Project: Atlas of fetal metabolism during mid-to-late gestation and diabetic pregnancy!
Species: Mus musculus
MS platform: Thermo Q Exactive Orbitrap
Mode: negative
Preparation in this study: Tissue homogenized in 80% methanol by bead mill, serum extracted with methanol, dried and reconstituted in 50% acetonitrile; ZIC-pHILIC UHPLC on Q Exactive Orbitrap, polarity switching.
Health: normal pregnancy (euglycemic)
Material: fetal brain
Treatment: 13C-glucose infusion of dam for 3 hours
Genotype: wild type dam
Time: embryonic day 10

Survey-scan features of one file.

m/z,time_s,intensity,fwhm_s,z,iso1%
142.9710,406,9.8e4,12,-,-
108.9002,406,9.2e4,22,-,-
197.9560,406,9.1e4,16,-,-
276.9301,406,8.6e4,19,-,-
110.8971,406,8.0e4,25,-,-
253.9400,406,7.4e4,16,-,-
286.8785,406,5.9e4,12,-,-
348.8858,406,5.1e4,12,-,-
288.8755,406,4.3e4,12,-,-
96.9785,410,3.2e5,22,-,-
181.0700,410,2.8e5,25,1,13
321.0474,410,2.8e5,16,-,-
229.0813,410,2.6e5,25,-,-
285.0438,410,2.5e5,22,-,-
304.0141,410,2.5e5,28,-,-
344.0732,410,2.4e5,15,-,-
290.0866,410,2.4e5,18,-,-
306.0110,410,2.4e5,25,-,-
96.9713,410,2.2e5,22,-,-
139.9827,410,2.1e5,25,-,-
225.0637,410,2.0e5,22,-,-
119.0462,410,2.0e5,12,-,-
358.1235,410,1.9e5,22,-,-
220.0566,410,1.7e5,22,-,-
150.8847,410,1.6e5,22,-,-
152.8818,410,1.6e5,22,-,-
211.9718,410,1.6e5,12,-,-
96.9708,410,1.6e5,34,-,-
213.9692,410,1.4e5,12,-,-
188.0911,410,1.4e5,28,-,-
328.0598,410,1.3e5,18,-,-
102.0179,410,1.3e5,31,-,-
256.0482,410,1.3e5,18,-,-
346.0697,410,1.2e5,22,-,-
96.9755,410,1.2e5,25,-,-
311.9102,410,1.2e5,22,-,-
361.9725,410,9.8e4,22,-,-
158.0319,410,9.4e4,12,-,-
174.9625,410,9.3e4,12,-,-
222.0229,410,9.1e4,12,-,-
363.9693,410,8.4e4,19,-,-
311.1067,410,8.3e4,12,-,-
280.1019,410,8.1e4,19,-,-
207.0661,410,7.7e4,12,-,-
210.8405,410,7.2e4,9,-,-
182.0201,410,7.1e4,43,-,-
166.0258,410,7.0e4,16,-,-
174.0754,410,7.0e4,12,-,-
100.9692,410,6.9e4,25,-,-
231.0625,410,6.7e4,19,-,-
274.1757,410,6.7e4,12,-,-
268.7995,410,6.5e4,16,-,-
250.0918,410,6.2e4,16,-,-
222.0635,410,6.1e4,16,-,-
222.0540,410,5.5e4,19,-,-
158.0438,410,5.5e4,22,-,-
187.0706,410,5.2e4,12,-,-
421.9276,410,5.2e4,19,-,-
145.0600,410,5.1e4,16,-,-
154.8788,410,5.1e4,22,-,-
243.0970,410,4.5e4,37,-,-
178.0526,410,3.4e4,19,-,-
74.9602,410,3.3e4,34,-,-
172.0961,410,3.2e4,28,-,-
246.0970,410,2.8e4,28,-,-
226.0107,413,2.9e5,40,-,-
161.0073,413,2.7e5,18,-,-
96.9582,413,2.6e5,25,-,-
221.0457,413,2.5e5,12,-,-
229.0469,413,2.5e5,12,-,-
209.9324,413,2.3e5,28,-,-
360.0851,413,2.2e5,15,-,-
114.0290,413,2.2e5,15,-,-
170.9951,413,2.0e5,40,-,-
178.0049,413,2.0e5,15,-,-
144.0045,413,2.0e5,21,-,-
244.0215,413,2.0e5,15,-,-
330.0745,413,1.9e5,31,-,-
273.0997,413,1.9e5,28,-,-
248.0426,413,1.8e5,12,-,-
195.0307,413,1.7e5,12,-,-
146.0440,413,1.7e5,12,-,-
195.0679,413,1.7e5,12,-,-
348.0853,413,1.6e5,28,-,-
238.9592,413,1.6e5,12,-,-
190.0341,413,1.5e5,28,-,-
134.8928,413,1.5e5,31,-,-
231.0970,413,1.4e5,31,-,-
249.0458,413,1.4e5,15,-,-
195.0379,413,1.4e5,15,-,-
288.9074,413,1.4e5,28,-,-
236.9614,413,1.3e5,12,-,-
189.0024,413,1.3e5,21,-,-
130.9554,413,1.2e5,34,-,-
184.0597,413,1.1e5,53,-,-
278.0619,413,1.1e5,12,-,-
216.0285,413,1.0e5,15,-,-
192.0497,413,1.0e5,15,-,-
318.0105,413,9.6e4,12,-,-
206.0474,413,8.8e4,25,-,-
142.0491,413,8.7e4,31,-,-
96.9755,413,8.4e4,256,-,-
246.0187,413,8.4e4,12,-,-
211.9296,413,8.0e4,28,-,-
216.0494,413,7.9e4,18,-,-
147.0392,413,7.9e4,12,-,-
251.0523,413,7.6e4,15,-,-
300.0004,413,7.0e4,12,-,-
344.0898,413,7.0e4,15,-,-
201.0152,413,6.8e4,18,-,-
171.0757,413,6.1e4,25,-,-
242.1020,413,6.1e4,28,-,-
139.0131,413,6.0e4,28,-,-
168.8345,413,5.8e4,27,-,-
161.8405,413,5.6e4,25,-,-
331.0698,413,5.6e4,12,-,-
88.0023,413,5.2e4,46,-,-
214.0703,413,5.1e4,28,-,-
72.9914,413,5.1e4,25,-,-
130.0128,413,4.9e4,69,-,-
261.0540,413,4.5e4,19,-,-
216.0861,413,4.4e4,34,-,-
148.0314,413,4.3e4,34,-,-
183.0046,413,4.0e4,22,-,-
187.0958,413,3.9e4,34,-,-
136.8898,413,3.9e4,28,-,-
129.0368,413,3.7e4,22,-,-
223.0484,413,3.3e4,31,-,-
322.0931,416,3.3e5,15,-,-
117.0176,416,2.8e5,37,-,-
177.0387,416,2.2e5,18,-,-
381.0700,416,2.2e5,21,-,-
239.0757,416,2.0e5,21,-,-
189.0752,416,1.8e5,18,-,-
319.0015,416,1.6e5,9,-,-
376.9997,416,1.5e5,18,-,-
71.0122,416,1.2e5,40,-,-
228.0075,416,1.1e5,21,-,-
281.0726,416,1.1e5,15,-,-
376.0641,416,8.9e4,21,-,-
206.0290,416,8.7e4,53,-,-
170.8314,416,8.0e4,31,-,-
279.0558,416,7.7e4,12,-,-
201.0694,416,7.4e4,12,-,-
417.1774,416,7.3e4,31,-,-
158.8448,416,7.3e4,37,-,-
214.9947,416,7.3e4,40,-,-
203.0908,416,7.1e4,24,-,-
327.0848,416,6.3e4,40,-,-
343.0492,416,5.9e4,18,-,-
105.0175,416,5.6e4,25,-,-
134.8632,416,4.9e4,47,-,-
166.8329,416,4.8e4,28,-,-
217.0701,416,4.7e4,41,-,-
172.8284,416,4.0e4,34,-,-
376.0035,416,4.0e4,15,-,-
112.9975,416,3.3e4,28,-,-
144.0648,416,2.8e4,24,-,-
435.1328,419,3.2e5,12,-,-
195.0168,419,2.2e5,15,-,-
183.9612,419,1.3e5,12,-,-
385.1136,419,1.0e5,12,-,-
132.8660,419,8.6e4,59,-,-
143.0331,419,7.3e4,28,-,-
242.0783,422,2.4e5,18,-,-
387.0759,422,2.1e5,15,-,-
282.0497,422,1.8e5,12,-,-
190.0304,422,1.7e5,18,-,-
443.1186,422,1.2e5,12,-,-
297.9709,422,1.1e5,15,-,-
398.0963,422,9.5e4,12,-,-
205.0698,422,9.0e4,24,-,-
187.0595,422,8.5e4,34,-,-
103.9971,422,8.5e4,417,-,-
272.9984,422,6.9e4,21,-,-
396.0157,422,5.7e4,12,-,-
286.9761,422,5.5e4,37,-,-
306.0843,422,5.0e4,18,-,-
217.1177,422,3.8e4,15,-,-
460.1070,422,3.6e4,15,-,-
155.0079,425,1.8e5,21,-,-
159.0643,425,1.7e5,28,-,-
756.1502,425,1.3e5,15,-,-
521.0301,425,1.2e5,18,-,-
318.0744,425,7.1e4,18,-,-
168.0413,425,6.6e4,18,-,-
334.0791,425,4.6e4,15,-,-
881.1629,428,7.8e4,12,-,-
329.1220,428,5.1e4,45,-,-
78.9568,428,3.8e4,24,-,-
205.0336,431,3.4e5,21,1,22
749.0765,431,3.1e5,21,1,27
874.0905,431,2.1e5,18,1,35
631.1364,431,1.9e5,21,1,20
226.0468,431,1.3e5,18,-,-
999.1044,431,1.2e5,15,-,-
299.0995,431,7.5e4,21,-,-
207.9881,431,5.6e4,25,-,-
180.9892,431,5.6e4,37,-,-
128.0058,431,5.5e4,25,-,-
